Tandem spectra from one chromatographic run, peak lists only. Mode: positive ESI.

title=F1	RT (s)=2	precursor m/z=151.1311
106.0667,48;120.0806,113;
121.0847,34;132.0052,31;
134.0963,313;135.1046,1000;
136.1081,117;137.1116,34;
151.1303,179

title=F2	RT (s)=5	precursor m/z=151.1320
93.0644,54;106.0051,45;
107.0713,36;109.0906,44;
115.0589,47;120.0798,102;
121.0833,39;128.9890,43;
132.0040,92;133.9267,39;
134.0960,318;135.1045,1000;
136.1071,145;151.1313,350

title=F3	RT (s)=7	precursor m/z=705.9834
133.0460,127;288.9296,165;
417.7529,106;436.3702,163;
444.9175,132;450.0452,104;
522.3442,116;579.8603,113;
595.4283,175;602.0180,203;
642.7641,113;644.0074,1000;
645.0141,285;705.9800,290

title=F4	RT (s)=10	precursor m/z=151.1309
106.0645,38;116.9364,46;
120.0805,91;134.0955,288;
135.1040,1000;136.1062,212;
151.1307,176

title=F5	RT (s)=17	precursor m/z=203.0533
103.0588,90;113.0196,266;
115.0374,89;118.0846,78;
143.0618,80;145.0755,89;
160.0939,85;165.9763,82;
172.0955,88;174.0828,78;
175.1242,94;188.0484,84;
200.9981,81;203.0520,1000

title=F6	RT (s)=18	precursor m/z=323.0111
112.0537,82;124.9378,125;
140.9227,73;141.9475,83;
142.9472,1000;143.0046,72;
164.9286,216;170.9148,98;
194.9554,70;205.0873,79;
231.0456,109;252.9194,68;
284.8864,82;323.0072,93

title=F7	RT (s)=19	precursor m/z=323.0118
115.9570,180;116.0723,223;
116.9622,135;136.9300,242;
142.9475,1000;154.9409,215;
161.9600,238;177.9905,211;
179.9741,160;186.9711,291;
203.0473,170;228.9759,174;
231.0479,152;234.9134,295

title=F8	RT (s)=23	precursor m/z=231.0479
100.9682,143;115.9613,141;
117.9370,129;127.0957,141;
144.9550,148;152.9433,137;
158.0305,141;160.0131,152;
162.9701,131;166.0505,133;
184.1054,201;186.0232,141;
199.0176,402;231.0490,1000

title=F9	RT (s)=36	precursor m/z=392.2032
145.0612,182;147.1139,115;
149.0249,248;157.0814,130;
167.0331,121;320.1751,1000;
320.6764,369;327.0579,111;
332.9763,111;345.6859,111;
349.0018,166;358.0068,177;
363.7016,141;384.1969,111

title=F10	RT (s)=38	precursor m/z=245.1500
107.9543,123;116.0729,158;
118.9189,198;120.0818,121;
125.0718,188;131.0038,140;
135.0019,121;136.9305,251;
166.0558,125;166.0836,144;
176.9911,121;181.0974,1000;
207.1387,154;245.1514,419

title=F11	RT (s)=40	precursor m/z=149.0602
94.0653,47;102.0510,60;
103.0537,51;104.0572,70;
105.0543,57;106.0030,53;
112.9529,51;120.0827,136;
132.0017,105;134.0958,559;
134.9418,61;135.1040,1000;
136.1080,85;137.9592,54

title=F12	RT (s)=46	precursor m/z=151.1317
93.9996,84;107.0732,74;
108.0792,101;110.0090,165;
120.0794,299;121.0862,87;
122.0969,81;128.0180,92;
132.0025,196;134.0963,635;
135.1034,1000;136.1073,355;
137.9639,74;151.1294,442

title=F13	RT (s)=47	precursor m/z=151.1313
103.0567,55;107.0835,69;
110.0111,114;120.0800,202;
122.0199,65;124.0131,104;
128.9865,45;132.0064,108;
134.0962,374;135.1039,1000;
136.1073,203;139.0061,63;
148.9725,54;151.1294,260

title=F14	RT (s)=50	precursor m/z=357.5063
141.1069,158;143.1188,304;
159.0730,155;163.0713,196;
183.0457,148;183.0710,137;
189.0856,1000;190.1034,155;
251.9832,155;261.0158,162;
270.9800,153;311.1008,137;
314.8751,155;325.0059,146

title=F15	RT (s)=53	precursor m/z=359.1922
143.1164,232;166.0916,162;
189.0868,1000;190.0899,167;
194.0088,109;268.1211,109;
277.0085,121;280.1208,126;
293.2721,116;302.1587,103;
332.1704,101;343.9156,121;
357.2119,135;359.1917,123

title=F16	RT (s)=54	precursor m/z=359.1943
59.9985,128;104.0552,141;
143.1217,147;155.0848,130;
163.0712,333;171.1134,141;
189.0870,1000;191.1835,128;
202.0377,137;244.1287,124;
260.9709,143;278.1025,154;
322.0993,137;347.6535,126

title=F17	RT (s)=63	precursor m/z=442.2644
169.1268,103;176.9354,123;
185.1639,189;213.1624,106;
214.0800,106;214.1194,106;
230.1128,1000;231.1152,195;
308.1277,106;358.1813,121;
371.9573,106;374.9225,104;
434.7663,103;440.2193,113

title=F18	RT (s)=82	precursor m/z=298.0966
119.0310,120;136.0628,1000;
137.0618,193;164.0931,171;
179.0302,107;185.0908,107;
214.9064,130;214.9473,124;
257.2462,176;258.2505,353;
265.2578,120;275.9396,139;
280.0709,107;298.0934,283

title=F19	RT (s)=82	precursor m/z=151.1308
106.0050,77;108.0722,72;
118.9247,120;119.0397,78;
120.0822,72;128.0196,99;
128.9865,78;129.0194,88;
134.0959,381;134.9972,72;
135.1039,1000;136.1070,343;
148.0000,78;151.1313,222

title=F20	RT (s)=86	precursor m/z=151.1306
105.0686,123;107.0629,99;
118.0668,104;120.0812,180;
131.9990,104;132.9999,125;
133.0435,111;134.0968,648;
134.9395,166;135.1039,1000;
136.1045,189;138.9545,111;
140.0334,104;151.1316,218

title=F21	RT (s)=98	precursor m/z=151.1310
110.0059,75;119.0158,102;
119.0766,99;120.0798,158;
121.0852,84;123.1017,75;
128.0232,83;132.0019,104;
134.0965,285;135.1040,1000;
136.1060,167;137.1096,107;
148.1114,169;151.1295,240

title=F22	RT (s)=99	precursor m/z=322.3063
130.1584,1000;131.1585,119;
226.9537,97;236.0832,104;
239.0340,88;243.1656,99;
248.8999,127;265.8935,84;
270.0832,112;283.2740,110;
299.1876,104;303.2321,112;
306.0527,119;307.1783,91

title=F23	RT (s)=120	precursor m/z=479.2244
136.0607,119;160.0359,136;
235.0710,123;261.1220,125;
271.0924,127;281.0843,200;
281.1511,121;283.1021,1000;
292.1825,121;299.0873,261;
317.0779,121;336.0410,121;
407.0988,186;477.1968,119

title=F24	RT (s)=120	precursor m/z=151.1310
116.9342,94;120.0805,163;
121.0830,60;128.9843,137;
132.0026,151;133.0894,77;
134.0962,272;135.1034,1000;
136.1052,210;139.0976,71;
140.0428,94;142.9998,82;
147.0284,72;151.1326,173

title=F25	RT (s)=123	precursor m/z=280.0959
98.9744,524;115.0331,549;
136.0746,517;154.9435,517;
163.1094,524;165.0341,680;
172.0379,533;202.9212,549;
231.9360,853;234.0967,631;
237.1209,508;238.9263,517;
247.2323,492;280.0968,1000

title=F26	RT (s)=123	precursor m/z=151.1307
94.0643,147;106.0685,201;
109.0156,167;110.9839,155;
120.0835,184;121.0830,155;
130.0125,155;130.9628,207;
132.0033,313;132.9999,170;
134.0961,816;135.1044,1000;
136.1083,158;151.1273,672

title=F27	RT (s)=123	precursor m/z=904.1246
283.1029,277;284.1099,141;
396.1786,34;476.0280,42;
581.1061,32;581.5668,32;
638.0894,34;644.0078,1000;
644.1110,31;645.0145,78;
693.9576,32;705.9888,36;
800.4052,37;859.9743,38

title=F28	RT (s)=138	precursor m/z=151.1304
90.9776,105;94.9766,101;
104.0125,103;106.0692,107;
110.9734,199;131.0038,119;
132.0045,153;133.0894,91;
134.0970,515;135.1033,1000;
136.1076,225;137.1120,101;
142.0210,131;151.1295,467

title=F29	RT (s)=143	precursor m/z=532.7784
127.0845,313;155.0798,142;
171.0797,110;298.0183,115;
299.1290,152;329.1920,110;
369.1722,116;436.2116,122;
496.2412,128;505.5290,110;
529.7380,187;530.2031,125;
530.2368,122;532.7756,1000

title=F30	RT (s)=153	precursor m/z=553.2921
129.0995,88;129.1222,81;
155.0815,108;298.0491,82;
382.7093,129;383.2061,161;
410.0554,78;413.3950,84;
418.0167,80;418.0940,81;
437.2097,89;475.2479,101;
481.2614,78;553.2897,1000

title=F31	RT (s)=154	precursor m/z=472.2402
155.0760,99;174.9924,119;
187.1052,91;189.0848,102;
195.0886,86;222.1671,97;
302.1325,1000;303.1413,157;
325.1817,94;376.9289,94;
392.4046,85;438.1840,105;
439.7935,88;472.2408,110

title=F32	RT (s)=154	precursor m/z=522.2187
120.0807,173;143.0787,237;
205.0985,140;240.1398,163;
318.1275,1000;319.1283,171;
320.1447,163;324.0952,167;
332.1468,163;342.3967,144;
410.1360,144;423.6507,171;
519.6905,142;522.2156,296

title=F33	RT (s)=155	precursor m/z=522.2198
120.0808,189;131.1200,113;
143.0831,177;148.0614,143;
205.0848,179;235.0874,154;
287.1054,118;288.0909,126;
318.1274,1000;320.1326,110;
343.1263,107;399.3540,110;
449.4537,107;522.2222,153

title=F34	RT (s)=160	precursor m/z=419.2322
143.1160,126;171.0759,126;
171.1148,301;196.9220,133;
236.1290,126;293.9063,128;
312.1618,126;334.1786,1000;
334.6774,432;335.1963,149;
338.9915,130;385.0437,137;
413.1806,130;419.2302,221

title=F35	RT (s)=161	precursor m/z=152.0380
91.0554,95;109.0842,85;
110.9671,71;112.0073,93;
119.0310,111;120.0777,207;
122.1013,71;132.0080,90;
134.0983,313;135.1033,691;
136.1081,282;148.1042,71;
150.0115,67;150.1284,1000

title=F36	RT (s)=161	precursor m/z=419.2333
149.0234,119;183.0845,122;
249.1438,270;250.1700,120;
298.1385,112;321.0535,110;
334.1810,1000;334.6778,366;
358.1060,112;370.1364,137;
390.0900,120;390.8923,115;
415.8184,129;416.7076,134

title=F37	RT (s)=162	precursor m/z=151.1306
91.0573,122;106.0644,92;
107.0794,92;110.0091,85;
110.9768,108;120.0814,152;
121.0874,90;122.0948,110;
128.9798,95;134.0968,519;
134.9487,123;135.1030,1000;
136.1071,295;151.1299,360

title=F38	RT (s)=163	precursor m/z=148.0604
93.0661,97;105.9435,72;
116.9686,99;117.9630,79;
118.0646,97;120.0821,90;
121.0304,101;122.0943,137;
124.0146,79;127.0837,77;
128.9491,141;132.0719,97;
134.0967,292;135.1042,1000

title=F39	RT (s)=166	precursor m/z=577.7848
159.1113,130;295.1325,141;
313.2036,123;329.1921,171;
339.1565,118;404.7215,121;
407.7001,279;452.7423,133;
484.7298,1000;485.2338,264;
485.7308,161;486.2377,173;
575.2919,159;577.7880,251

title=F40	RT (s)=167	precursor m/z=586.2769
157.0988,190;183.0872,245;
240.0898,196;359.9312,219;
412.1498,196;413.9740,199;
419.1977,196;430.9075,209;
438.1341,203;465.1976,225;
478.1798,203;575.7899,265;
576.2756,206;586.2776,1000

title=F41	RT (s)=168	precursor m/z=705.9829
121.0414,163;228.1636,184;
366.1195,190;407.0466,176;
544.1397,165;558.0948,152;
572.5457,187;602.0110,279;
604.2596,154;623.6883,201;
636.9539,152;644.0109,1000;
645.0180,171;705.9819,298

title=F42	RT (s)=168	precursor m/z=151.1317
92.8973,75;104.9075,70;
110.9734,77;119.0728,58;
120.0778,69;122.0177,69;
126.9760,80;132.0766,73;
134.0957,439;135.1032,1000;
136.1079,247;137.0188,62;
138.1182,71;151.1334,74

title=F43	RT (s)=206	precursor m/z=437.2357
144.0872,117;159.0857,114;
207.0672,131;282.0730,112;
287.1090,131;317.1396,110;
322.0065,121;330.6671,135;
341.0432,142;369.1495,116;
377.8185,110;401.1141,110;
409.1797,137;437.2387,1000

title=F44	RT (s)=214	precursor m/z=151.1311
61.9661,35;90.9777,55;
108.9887,59;110.0029,36;
110.9714,85;120.0798,93;
125.0593,41;132.0026,86;
134.0964,301;135.1045,1000;
136.1053,163;137.1098,80;
149.1160,63;151.1319,138

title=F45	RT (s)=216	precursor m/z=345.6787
163.0773,269;169.0777,171;
177.0970,173;194.9415,178;
219.1283,295;236.1384,183;
267.1079,315;299.0432,276;
301.0879,274;323.1633,698;
323.6710,313;337.1658,292;
340.1469,178;345.6764,1000

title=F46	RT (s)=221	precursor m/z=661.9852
143.1189,218;332.2360,166;
415.4674,173;429.3971,152;
461.9398,161;462.1280,140;
484.0865,159;513.6203,166;
560.2458,187;590.2818,178;
659.9838,1000;660.2927,201;
660.3433,194;661.9883,230

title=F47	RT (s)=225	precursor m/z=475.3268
127.0883,73;215.0233,91;
292.8941,73;307.8905,75;
329.9655,81;337.8130,93;
346.2265,73;393.1781,102;
398.2296,75;400.0227,87;
428.8900,75;445.0558,76;
453.0560,85;475.3228,1000

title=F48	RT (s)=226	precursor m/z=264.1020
98.0481,110;120.0800,178;
120.0953,108;128.0008,123;
158.0508,102;160.0503,148;
161.0270,108;187.0156,138;
224.0997,108;228.0757,132;
243.0789,102;245.0439,104;
245.1255,131;264.1020,1000

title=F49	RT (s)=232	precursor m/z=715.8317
159.0807,188;166.0508,172;
171.0799,275;183.1478,172;
256.1795,278;260.1253,1000;
344.1671,205;376.1918,169;
412.2126,176;521.8893,164;
577.2631,246;622.0399,167;
622.4718,174;715.8420,314

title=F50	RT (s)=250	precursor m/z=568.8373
213.0855,169;214.1011,80;
226.1184,272;230.1129,1000;
231.1167,237;252.1731,82;
329.1866,195;356.2201,101;
440.2549,104;468.2421,286;
469.2480,100;482.0439,91;
563.3026,100;568.8387,499

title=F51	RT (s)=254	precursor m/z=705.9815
386.9247,150;399.9669,153;
430.1685,187;431.0812,197;
529.2850,187;567.7275,150;
597.9606,211;640.3138,161;
640.9938,184;644.0038,1000;
645.0172,463;646.9633,150;
703.3214,176;705.9850,263

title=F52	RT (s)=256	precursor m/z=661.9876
141.1024,142;294.1148,118;
344.1729,140;431.9661,121;
492.2741,139;579.4672,118;
581.5242,120;601.9288,140;
617.1108,113;641.5283,125;
650.5118,133;651.0076,132;
659.9877,1000;660.3467,170

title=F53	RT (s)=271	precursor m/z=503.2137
130.0653,451;139.8828,136;
183.0918,361;184.0734,503;
185.0758,184;188.0675,212;
194.0645,149;229.0983,1000;
230.0997,166;303.3781,138;
356.1597,212;445.2449,138;
500.1786,140;503.2106,457

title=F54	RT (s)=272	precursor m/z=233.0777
123.1217,103;131.0016,202;
143.9965,86;144.0777,96;
146.0215,106;146.0937,86;
146.9610,111;178.9319,101;
212.9458,91;218.9488,135;
219.0401,91;219.9836,104;
231.0861,94;233.0789,1000

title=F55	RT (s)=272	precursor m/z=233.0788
100.9945,91;101.9527,111;
139.0133,93;142.0591,89;
158.9327,91;162.0033,85;
165.0113,122;168.0004,105;
170.9228,87;187.9831,93;
189.9282,89;192.9516,105;
206.0862,104;233.0769,1000

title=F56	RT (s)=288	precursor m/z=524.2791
146.9248,104;171.1461,151;
185.0639,115;199.1438,399;
246.1308,102;358.2231,110;
376.3501,110;376.6769,183;
425.2081,1000;425.7068,647;
426.2098,391;426.7114,116;
474.7457,106;507.2447,102

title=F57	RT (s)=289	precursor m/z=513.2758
120.0807,1000;121.0844,186;
171.1500,310;207.1110,182;
217.1323,174;233.1644,481;
245.1118,711;253.1163,776;
261.1607,289;348.1894,202;
349.1941,134;366.1991,171;
414.2122,215;414.7166,206

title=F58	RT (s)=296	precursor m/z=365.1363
152.1079,184;164.0819,199;
202.8958,169;253.0745,178;
254.9268,217;293.1019,231;
298.0563,172;313.0769,181;
327.2236,190;336.1360,199;
343.1081,258;345.2347,187;
353.1074,220;365.1368,1000

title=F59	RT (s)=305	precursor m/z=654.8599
136.0747,133;185.1644,435;
213.1568,549;214.1615,318;
235.1445,328;256.1511,187;
305.1581,123;312.2307,169;
417.7173,225;475.2880,191;
481.2576,120;548.7755,135;
551.2838,169;654.8596,1000

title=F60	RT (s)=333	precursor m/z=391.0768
109.0657,163;166.9841,166;
195.1140,163;232.0341,168;
234.1519,171;239.9491,229;
247.0544,171;249.0719,379;
255.0751,279;341.7421,174;
348.7086,179;349.0066,216;
361.0010,176;391.0748,1000

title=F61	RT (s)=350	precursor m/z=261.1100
101.9506,247;149.0091,154;
165.9995,127;179.9610,139;
180.0811,129;183.2275,162;
186.0588,133;195.9571,116;
211.1133,135;216.1045,114;
247.9372,133;252.9385,139;
259.1450,220;261.1106,1000

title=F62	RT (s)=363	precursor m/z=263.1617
172.9347,649;180.9421,824;
184.0932,811;186.9231,730;
193.0124,1000;206.9670,744;
219.0254,622;219.0901,757;
226.8670,878;234.8649,851;
244.8882,757;254.9079,635;
261.1287,744;261.1544,662

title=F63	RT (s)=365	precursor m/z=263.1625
137.0958,115;180.9474,113;
182.9366,123;185.0422,125;
192.9792,126;198.9521,110;
208.0305,112;209.1112,130;
211.0208,138;217.0937,113;
223.9091,126;225.0571,123;
243.0540,113;263.1613,1000

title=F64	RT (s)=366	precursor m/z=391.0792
126.0159,346;135.0043,341;
149.0212,571;167.9746,346;
212.9157,385;219.1372,357;
243.9516,335;248.0656,412;
264.9891,341;265.8872,703;
347.9951,330;348.9980,1000;
360.0132,363;370.1099,423

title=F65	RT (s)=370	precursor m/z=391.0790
152.0711,482;214.9183,467;
255.0768,613;271.0721,518;
288.9768,482;318.9995,525;
349.0051,1000;350.2486,540;
353.0139,482;358.0175,591;
360.0089,489;369.0100,496;
369.1686,569;391.0824,540

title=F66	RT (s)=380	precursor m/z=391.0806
100.9724,580;155.0701,513;
167.0396,571;241.0663,580;
248.0594,555;250.9673,546;
301.0876,546;328.9920,538;
330.9894,546;339.9966,521;
348.9987,613;368.6718,563;
369.0321,513;391.0784,1000

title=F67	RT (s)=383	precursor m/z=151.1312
93.0682,31;118.0640,49;
120.0803,91;121.0850,44;
134.0962,360;135.1041,1000;
136.1070,103;151.1301,247

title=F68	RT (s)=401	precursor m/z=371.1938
147.1251,786;190.0352,905;
218.9665,762;310.0001,833;
310.9841,774;312.0779,738;
324.8379,762;329.0035,786;
329.9982,786;338.0117,1000;
339.4099,774;340.9970,905;
355.9475,893;361.9394,750

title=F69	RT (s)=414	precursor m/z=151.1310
120.0809,95;121.0825,39;
132.0028,37;134.0954,264;
135.1039,1000;136.1072,194;
137.1192,30;151.1307,321

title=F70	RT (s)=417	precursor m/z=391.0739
238.9175,724;267.1481,798;
274.9228,649;276.9460,638;
288.9805,670;297.1125,691;
348.0178,660;349.0047,1000;
360.0059,883;361.0160,724;
362.9662,660;365.1915,691;
369.0084,734;378.9996,958

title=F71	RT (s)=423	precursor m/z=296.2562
105.0545,117;157.0865,89;
163.1453,86;171.1388,84;
192.9848,101;194.9611,129;
235.9062,93;247.2341,100;
257.2459,145;258.0282,111;
262.9748,86;275.2529,115;
277.2077,86;296.2533,1000

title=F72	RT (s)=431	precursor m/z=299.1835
115.9636,107;121.0284,106;
130.0648,115;140.9181,96;
145.8989,101;155.1073,86;
174.8979,93;186.9286,91;
196.8999,101;197.9261,89;
257.2458,166;276.2542,101;
278.9466,101;299.1806,1000

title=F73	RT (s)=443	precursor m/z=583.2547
237.1030,106;251.1173,113;
265.1287,126;273.1143,92;
284.1073,150;299.1330,96;
343.1286,525;353.0629,92;
384.7047,95;414.1812,92;
485.8488,94;504.0186,106;
523.2355,105;583.2528,1000

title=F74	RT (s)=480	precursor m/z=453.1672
184.9422,94;205.1074,104;
220.0988,106;282.0300,130;
288.0846,86;300.0382,138;
301.0394,83;306.9277,98;
337.0710,117;359.2108,85;
421.4832,112;423.0822,94;
436.3994,86;453.1662,1000

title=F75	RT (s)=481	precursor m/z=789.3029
437.1916,48;557.1644,137;
614.1715,48;615.1786,88;
616.1743,1000;616.3835,53;
617.1780,498;618.1818,103

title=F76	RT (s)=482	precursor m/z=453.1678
99.0815,93;108.9036,157;
143.0404,96;184.8853,94;
194.8888,98;218.0016,94;
298.0354,94;300.0394,128;
314.8792,113;354.0544,93;
425.9894,115;427.1568,98;
435.4976,94;453.1632,1000

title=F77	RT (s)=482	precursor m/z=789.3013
437.1912,32;555.1760,33;
557.1597,72;558.1632,49;
614.1829,69;615.1813,47;
616.1758,1000;617.1746,404;
618.1804,132;619.1807,34

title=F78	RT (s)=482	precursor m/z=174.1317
91.0536,85;118.0648,69;
128.9822,67;130.9720,67;
132.0047,103;132.0882,73;
132.9037,63;133.0620,51;
135.0062,77;140.9535,54;
150.0180,88;158.0858,91;
174.1306,1000

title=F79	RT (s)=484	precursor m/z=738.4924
324.2937,274;339.3108,115;
435.0325,105;437.1917,1000;
438.1959,493;439.2043,145;
453.1621,109;497.7071,139;
526.0577,105;543.8386,115;
654.0140,103;660.1433,103;
662.2083,135;672.1345,127

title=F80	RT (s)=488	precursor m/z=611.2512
185.0802,163;314.2720,167;
389.3832,158;458.1761,177;
476.1807,172;496.1552,216;
498.1689,190;529.0975,158;
551.9487,183;555.1644,1000;
556.1657,310;557.1624,431;
601.1479,165;611.2495,353

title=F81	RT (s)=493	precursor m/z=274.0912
96.0791,296;97.0885,277;
110.0955,204;138.1251,163;
139.1345,1000;140.1421,476;
156.9619,91;161.1182,140;
179.9531,92;193.9455,88;
195.1015,147;243.0690,109;
262.1301,106;274.0898,460

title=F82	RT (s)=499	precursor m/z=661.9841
124.0776,108;229.1239,104;
353.0067,113;417.2203,106;
485.0331,106;595.3848,98;
617.1780,345;618.1825,187;
619.1962,157;632.2622,89;
651.5278,99;655.2771,99;
659.9840,1000;661.9861,136

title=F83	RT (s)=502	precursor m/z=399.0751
149.0590,222;150.0638,212;
160.9930,193;179.0003,314;
197.0160,146;218.0194,139;
237.0601,129;338.1042,129;
343.9459,148;348.9889,158;
354.2344,129;364.1389,135;
367.0003,225;399.0740,1000

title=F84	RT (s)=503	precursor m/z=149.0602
105.0332,141;120.0811,34;
122.0597,34;134.0965,289;
135.1037,1000;136.1083,60;
149.0594,144

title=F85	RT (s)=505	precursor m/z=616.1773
337.1035,34;411.1106,19;
498.1517,86;499.1528,55;
536.9825,18;543.1379,20;
555.1656,56;556.1673,28;
557.1622,545;558.1660,194;
559.1638,62;560.1795,22;
614.1754,112;616.1755,1000

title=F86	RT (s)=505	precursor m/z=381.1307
186.9613,121;248.9632,121;
269.0968,135;271.9485,139;
276.1484,131;300.1389,123;
305.9070,117;312.2011,119;
313.2061,127;315.2290,164;
340.0996,137;341.2016,123;
360.2516,207;381.1298,1000

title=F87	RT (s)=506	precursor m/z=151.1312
107.0669,42;115.0563,39;
120.0820,123;134.0963,345;
135.1037,1000;136.1073,124;
151.1314,325

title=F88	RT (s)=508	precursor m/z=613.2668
182.0577,69;335.6805,67;
474.3934,65;498.1558,75;
544.1512,97;547.9774,68;
550.9163,62;555.1632,229;
556.1669,103;556.2016,62;
557.1633,1000;558.1627,255;
581.2415,106;611.2461,164

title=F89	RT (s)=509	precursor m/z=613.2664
388.1594,70;438.9102,58;
439.4482,57;498.1485,266;
506.8867,57;542.1439,58;
544.1573,64;555.1628,154;
556.1689,183;557.1633,1000;
557.8280,62;558.1620,433;
591.9083,59;602.1418,59

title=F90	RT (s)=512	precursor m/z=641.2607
323.1035,225;341.1207,218;
343.2154,246;390.1732,275;
411.9363,182;417.1635,161;
450.1997,175;458.1761,185;
476.1784,1000;477.1819,175;
494.1886,187;495.2067,192;
609.2202,156;641.2589,533

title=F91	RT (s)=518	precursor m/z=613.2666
216.9335,71;311.2068,70;
375.0003,68;391.1134,85;
397.2972,89;461.9788,72;
498.1552,100;522.1990,73;
543.1602,128;551.1873,67;
557.1599,1000;558.1664,163;
558.9659,67;568.5061,68

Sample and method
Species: Streptococcus vestibularis
MS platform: maXis
This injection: material: biofilm extract
Title: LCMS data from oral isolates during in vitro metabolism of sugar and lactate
